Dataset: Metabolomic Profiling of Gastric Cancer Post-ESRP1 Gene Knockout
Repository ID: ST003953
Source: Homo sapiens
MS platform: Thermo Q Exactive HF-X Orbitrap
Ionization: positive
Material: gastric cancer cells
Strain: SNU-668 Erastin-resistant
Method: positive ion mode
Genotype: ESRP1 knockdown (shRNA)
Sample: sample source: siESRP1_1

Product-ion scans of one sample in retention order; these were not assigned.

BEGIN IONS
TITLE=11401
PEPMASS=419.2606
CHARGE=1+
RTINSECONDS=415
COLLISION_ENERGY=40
419.2604 999
418.9923 5
END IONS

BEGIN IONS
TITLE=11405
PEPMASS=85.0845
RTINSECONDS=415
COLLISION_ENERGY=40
69.0702 999
67.0547 955
60.9253 550
57.0706 736
END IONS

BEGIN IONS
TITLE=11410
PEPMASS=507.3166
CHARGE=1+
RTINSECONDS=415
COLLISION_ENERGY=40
450.3632 90
449.3596 464
80.9482 999
END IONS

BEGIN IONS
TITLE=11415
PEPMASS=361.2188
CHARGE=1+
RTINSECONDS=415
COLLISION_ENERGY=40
361.4288 7
361.3864 7
361.2184 999
END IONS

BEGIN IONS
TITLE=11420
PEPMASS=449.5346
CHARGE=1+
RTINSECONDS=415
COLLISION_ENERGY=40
337.2347 999
50.0371 375
END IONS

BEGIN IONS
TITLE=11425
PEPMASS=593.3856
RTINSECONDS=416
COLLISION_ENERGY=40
593.3867 999
535.3481 43
303.0400 23
73.9866 20
70.9487 23
65.9347 23
65.9282 36
58.8932 21
END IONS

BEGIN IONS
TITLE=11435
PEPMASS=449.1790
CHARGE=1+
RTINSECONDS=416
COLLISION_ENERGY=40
337.2336 999
END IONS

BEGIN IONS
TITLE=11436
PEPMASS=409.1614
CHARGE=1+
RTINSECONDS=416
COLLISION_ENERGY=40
409.1620 999
END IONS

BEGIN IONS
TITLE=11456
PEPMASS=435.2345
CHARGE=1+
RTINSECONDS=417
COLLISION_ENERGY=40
435.2325 999
210.1375 11
209.1351 17
124.9999 8
114.8961 5
END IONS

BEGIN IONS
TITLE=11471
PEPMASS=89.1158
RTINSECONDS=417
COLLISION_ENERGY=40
89.1159 999
72.0811 74
72.0448 769
END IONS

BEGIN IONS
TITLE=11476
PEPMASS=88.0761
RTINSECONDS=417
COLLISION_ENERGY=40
88.0762 999
72.0447 248
70.0653 117
55.0549 61
53.0027 43
END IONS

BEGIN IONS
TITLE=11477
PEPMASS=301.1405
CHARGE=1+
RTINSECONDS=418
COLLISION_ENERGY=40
301.1408 999
284.2922 60
282.2805 28
106.0856 57
88.0749 85
71.0857 31
70.0651 72
57.0699 50
END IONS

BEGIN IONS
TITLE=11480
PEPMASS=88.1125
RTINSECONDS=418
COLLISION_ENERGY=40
88.1124 999
72.0448 34
70.0655 22
55.0549 6
53.0026 7
END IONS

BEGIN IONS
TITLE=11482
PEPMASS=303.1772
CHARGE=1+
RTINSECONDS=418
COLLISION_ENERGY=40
303.1772 999
212.2365 11
91.0546 39
70.0652 5
58.0657 16
END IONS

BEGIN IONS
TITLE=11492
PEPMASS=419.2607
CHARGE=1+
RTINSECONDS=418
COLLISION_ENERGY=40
419.4667 8
419.2604 999
418.9925 6
END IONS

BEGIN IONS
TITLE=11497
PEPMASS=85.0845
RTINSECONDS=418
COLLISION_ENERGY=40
69.0338 560
58.0658 999
END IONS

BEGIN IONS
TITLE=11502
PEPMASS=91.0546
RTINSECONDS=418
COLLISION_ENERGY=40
91.0545 999
65.0392 159
53.7443 11
END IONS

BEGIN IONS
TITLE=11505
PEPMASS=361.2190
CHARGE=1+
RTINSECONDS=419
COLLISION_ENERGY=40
361.4284 7
361.3838 9
361.2186 999
END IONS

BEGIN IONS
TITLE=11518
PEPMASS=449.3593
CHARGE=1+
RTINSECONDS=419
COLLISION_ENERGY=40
449.3587 999
337.2350 12
END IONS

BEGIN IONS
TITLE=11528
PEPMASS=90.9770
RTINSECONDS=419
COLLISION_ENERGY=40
74.8698 87
72.0810 74
65.0390 999
63.4807 66
END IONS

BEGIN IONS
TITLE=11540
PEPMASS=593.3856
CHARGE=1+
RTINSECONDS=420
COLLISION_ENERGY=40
593.3865 999
535.3470 61
376.9147 23
303.0479 89
290.3545 23
212.2719 86
112.8954 29
81.0705 21
65.9347 23
65.9279 44
END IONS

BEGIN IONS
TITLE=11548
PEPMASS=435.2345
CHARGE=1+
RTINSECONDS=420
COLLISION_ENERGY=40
435.2322 999
322.2550 6
321.2502 5
303.0960 6
303.0317 12
213.9303 12
210.1387 7
209.1351 14
174.9710 6
125.0005 5
86.0963 6
END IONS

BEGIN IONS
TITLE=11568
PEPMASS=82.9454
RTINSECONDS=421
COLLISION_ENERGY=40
82.9451 178
56.0582 32
56.0498 27
55.0548 999
53.0391 38
53.0027 36
END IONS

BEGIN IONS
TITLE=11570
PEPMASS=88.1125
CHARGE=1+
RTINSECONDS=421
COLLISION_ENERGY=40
88.1123 999
72.0449 34
70.0656 19
55.0548 9
END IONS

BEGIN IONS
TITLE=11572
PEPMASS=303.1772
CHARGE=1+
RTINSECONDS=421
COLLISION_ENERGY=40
303.1772 999
212.2373 6
91.0546 21
58.0656 7
END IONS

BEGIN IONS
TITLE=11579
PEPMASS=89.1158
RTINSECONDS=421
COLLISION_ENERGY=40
89.1160 999
72.0807 90
72.0448 741
END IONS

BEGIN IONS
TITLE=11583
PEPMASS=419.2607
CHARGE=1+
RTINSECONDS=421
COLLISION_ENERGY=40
419.4686 7
419.2605 999
418.9924 5
END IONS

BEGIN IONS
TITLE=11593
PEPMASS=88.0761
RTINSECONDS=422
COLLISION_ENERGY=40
88.0764 999
72.0449 252
70.0655 119
55.0546 62
53.0028 38
END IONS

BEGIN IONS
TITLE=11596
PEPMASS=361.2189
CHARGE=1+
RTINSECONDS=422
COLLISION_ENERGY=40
361.4293 7
361.3843 8
361.2185 999
END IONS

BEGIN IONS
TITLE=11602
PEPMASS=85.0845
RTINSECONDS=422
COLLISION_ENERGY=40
80.0618 999
END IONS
